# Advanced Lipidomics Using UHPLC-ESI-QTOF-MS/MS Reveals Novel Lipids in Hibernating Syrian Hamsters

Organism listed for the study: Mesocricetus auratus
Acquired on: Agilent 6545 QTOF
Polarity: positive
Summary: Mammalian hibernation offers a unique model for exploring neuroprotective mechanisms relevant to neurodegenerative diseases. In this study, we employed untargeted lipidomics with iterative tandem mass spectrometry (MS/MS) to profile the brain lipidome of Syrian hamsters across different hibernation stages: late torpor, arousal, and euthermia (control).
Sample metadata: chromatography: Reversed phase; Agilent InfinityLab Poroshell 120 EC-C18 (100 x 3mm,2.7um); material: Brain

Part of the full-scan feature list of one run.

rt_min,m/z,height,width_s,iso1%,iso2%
0.67,363.151,3.6e3,3,-,-
0.67,327.080,2.5e4,3,13,3
0.67,631.171,2.3e4,1,24,7
0.67,305.098,1.7e4,3,12,-
0.69,234.097,1.7e4,2,-,-
0.69,248.113,4.1e3,4,-,-
0.71,130.050,1.2e5,5,5,-
0.71,148.060,4.8e4,5,5,-
0.71,102.055,1.6e4,5,-,-
0.71,147.077,5.6e3,7,-,-
0.71,292.103,3.7e3,3,-,-
0.71,134.045,2.4e3,5,-,-
0.73,132.078,2.2e5,6,-,-
0.73,162.113,1.6e4,10,-,-
0.73,126.023,1.1e4,4,-,-
0.73,160.133,7.2e3,6,-,-
0.76,104.109,2.6e6,6,-,-
0.76,170.033,9.1e3,4,-,-
0.76,137.047,7.6e3,7,-,-
0.76,162.149,6.9e3,4,-,-
0.76,321.132,5.0e3,7,-,-
0.76,102.092,4.9e3,8,-,-
0.76,432.282,3.7e3,7,-,-
0.76,114.067,3.4e3,7,-,-
0.76,388.256,3.2e3,7,28,-
0.76,116.071,3.1e3,6,-,-
0.76,207.015,2.8e3,4,-,-
0.78,123.056,3.9e3,4,-,-
0.78,156.043,3.7e3,5,-,-
0.81,202.181,6.8e3,4,-,-
0.81,216.160,4.7e3,4,-,-
0.81,120.082,4.4e3,5,-,-
0.81,252.160,2.2e3,4,-,-
0.81,325.189,2.8e3,2,-,-
0.81,363.144,2.7e3,2,-,-
0.81,291.146,2.3e3,4,-,-
0.81,349.200,2.2e3,7,24,-
0.82,293.162,1.2e4,4,17,-
0.84,331.118,1.5e4,4,14,-
0.84,351.215,1.0e4,4,18,-
0.84,247.166,2.4e3,4,-,-
0.87,217.155,1.5e4,4,-,-
0.87,215.140,9.5e3,5,-,-
0.87,303.192,3.7e3,5,-,-
0.87,271.166,2.8e3,5,-,-
0.87,174.149,2.4e3,5,-,-
0.93,184.073,1.2e4,15,6,-
0.93,231.170,1.1e4,5,-,-
0.93,284.197,2.9e3,6,-,-
0.96,369.275,3.0e3,9,19,-
0.99,245.186,8.2e3,4,15,-
1.00,293.211,3.1e3,7,-,-
1.03,175.119,1.6e4,29,-,-
1.03,373.269,3.1e3,12,24,-
1.04,357.275,4.0e3,6,24,-
1.06,384.310,3.1e3,4,34,-
1.07,119.090,8.1e3,164,15,-
1.08,473.266,5.1e5,3,25,4
1.08,415.212,6.4e4,3,22,3
1.08,432.238,2.9e4,3,21,4
1.08,489.296,3.4e3,3,29,-
1.11,259.201,3.1e3,4,22,-
1.15,227.175,3.1e3,158,-,-
1.15,387.285,8.1e3,5,19,-
1.16,357.275,3.8e3,4,29,-
1.16,225.131,3.3e3,147,-,-
1.16,371.290,1.5e4,4,20,5
1.17,295.226,3.3e3,8,25,-
1.18,369.275,4.8e3,4,-,-
1.18,340.259,4.2e3,190,-,-
1.20,453.343,2.5e3,125,-,-
1.23,478.293,4.4e3,4,29,-
1.23,512.298,3.2e3,6,-,-
1.23,353.279,2.6e3,10,-,-
1.23,538.350,5.8e3,5,33,8
1.23,494.288,4.1e3,5,27,-
1.23,554.345,3.4e3,9,-,-
1.24,536.334,2.9e3,8,32,-
1.29,371.290,1.0e4,4,23,5
1.30,369.275,4.5e3,5,25,-
1.35,391.270,6.1e3,3,25,-
1.35,449.323,4.0e3,3,24,-
1.37,183.138,3.4e3,3,13,-
1.37,251.237,3.1e3,4,21,-
1.38,297.242,1.9e4,4,19,3
1.38,335.198,2.5e3,4,25,18
1.39,355.296,1.5e4,4,22,5
1.39,319.224,7.6e3,4,31,-
1.39,279.232,1.6e4,3,17,-
1.41,128.107,2.4e3,387,12,-
1.47,417.286,7.7e3,4,29,7
1.47,385.306,4.8e3,6,29,-
1.48,475.339,5.1e3,4,28,8
1.49,244.263,7.0e3,5,20,-
1.52,194.118,2.8e3,206,-,-
1.56,224.128,2.2e4,163,-,-
1.65,304.285,8.6e3,4,20,-
1.65,596.355,3.8e3,3,-,-
1.65,597.354,2.4e3,4,37,-
1.68,429.332,3.0e3,5,33,-
1.69,684.407,2.4e3,4,35,-
1.74,431.348,7.3e3,4,24,-
1.75,355.285,3.0e3,4,24,-
1.77,222.112,1.2e4,161,-,-
1.81,491.384,1.3e4,3,32,6
1.81,397.309,3.3e3,4,-,-
1.81,455.313,2.9e3,3,31,-
1.81,415.321,2.9e3,4,44,-
1.81,398.313,2.2e3,37,-,-
1.83,596.356,1.5e4,4,31,8
1.86,433.331,6.2e3,4,28,8
1.86,473.324,2.7e3,4,34,-
1.87,610.372,3.1e4,4,27,6
1.87,668.423,2.4e3,3,-,-
1.88,632.353,2.3e3,4,35,-
1.88,267.232,2.6e3,6,-,-
1.93,118.086,1.4e5,210,-,-
1.93,419.301,5.9e3,4,23,10
1.93,652.418,4.0e3,4,41,9
1.93,477.355,4.8e3,4,31,-
1.98,494.324,3.0e3,5,37,-
1.98,568.324,3.9e3,4,28,-
1.99,554.309,6.1e3,4,27,7
2.00,638.402,5.6e3,4,29,9
2.01,315.264,2.5e4,4,18,3
2.02,431.348,5.1e3,3,29,7
2.03,636.387,3.0e3,4,38,-
2.07,666.434,5.3e3,4,41,12
2.08,491.384,7.2e3,3,31,7
2.09,415.320,2.1e3,5,28,-
2.10,288.290,4.2e4,4,16,2
2.12,652.418,1.3e4,4,33,9
2.14,433.329,3.8e3,5,-,-
2.14,407.301,6.9e3,5,28,-
2.15,465.355,1.1e4,4,27,-
2.19,342.300,3.0e4,4,22,3
2.20,272.294,2.5e3,7,23,-
2.21,626.330,6.8e3,5,33,8
2.22,666.434,1.6e4,4,36,8
2.24,680.449,2.6e3,4,36,-
2.25,341.280,2.6e4,7,-,-
2.30,922.010,1.2e4,493,-,-
2.33,459.344,2.9e3,6,-,-
2.33,433.317,6.8e3,6,23,-
2.34,492.373,3.1e3,6,-,-
2.36,491.371,1.1e4,6,-,-
2.36,680.449,3.3e3,4,39,11
2.37,473.374,1.2e4,4,33,8
2.37,415.321,3.9e3,5,35,11
2.40,475.339,2.2e3,5,32,14
2.40,368.316,2.5e4,6,21,3
2.40,483.320,9.7e3,3,28,6
2.40,407.256,7.1e3,3,21,-
2.41,400.342,7.9e3,5,26,-
2.41,625.383,2.8e3,4,35,-
2.41,923.012,2.4e3,494,-,-
2.42,505.399,4.4e3,4,38,10
2.42,518.322,2.6e3,4,32,-
2.42,554.393,2.2e3,3,29,-
2.43,496.340,5.8e4,4,22,4
2.43,332.317,3.0e3,4,24,-
2.44,509.335,2.8e3,4,32,-
2.50,446.359,2.4e3,4,28,-
2.50,329.280,7.4e4,4,16,2
2.51,288.290,4.3e4,4,17,2
2.52,454.293,5.4e3,4,28,-
2.55,694.464,3.2e3,4,39,10
2.56,580.361,9.2e3,4,33,-
2.56,433.271,3.2e3,4,24,-
2.56,509.335,5.9e3,4,26,8
2.57,594.376,1.1e4,6,30,8
2.59,412.389,4.6e3,4,30,-
2.60,426.357,5.2e3,5,27,-
2.61,522.356,2.8e4,4,26,5
2.61,428.383,3.3e3,7,33,-
2.61,580.407,2.2e3,3,38,-
2.61,496.341,3.1e5,3,23,3
2.61,554.393,2.5e4,3,23,4
2.61,518.322,2.0e4,3,24,7
2.61,104.107,4.1e3,6,-,-
2.64,624.387,1.0e4,4,32,8
2.69,638.403,1.7e4,5,30,7
2.70,480.309,3.4e4,4,22,5
2.70,410.374,6.4e3,4,26,-
2.70,502.290,5.5e3,4,25,-
2.71,454.293,1.6e4,3,23,6
2.71,476.275,2.7e3,3,30,-
2.74,355.296,8.5e4,6,19,2
2.74,472.374,2.8e3,6,36,-
2.76,392.282,2.3e3,3,34,-
2.79,522.356,6.9e4,4,24,4
2.79,544.337,4.9e3,4,30,-
2.79,580.408,3.8e3,4,34,-
2.81,582.340,1.3e4,4,31,6
2.81,596.356,1.3e4,3,30,7
2.81,636.423,4.1e3,11,45,-
2.81,618.337,3.0e3,3,35,-
2.81,604.322,2.7e3,4,41,-
2.83,622.407,2.5e3,13,-,-
2.85,610.335,5.4e3,4,34,-
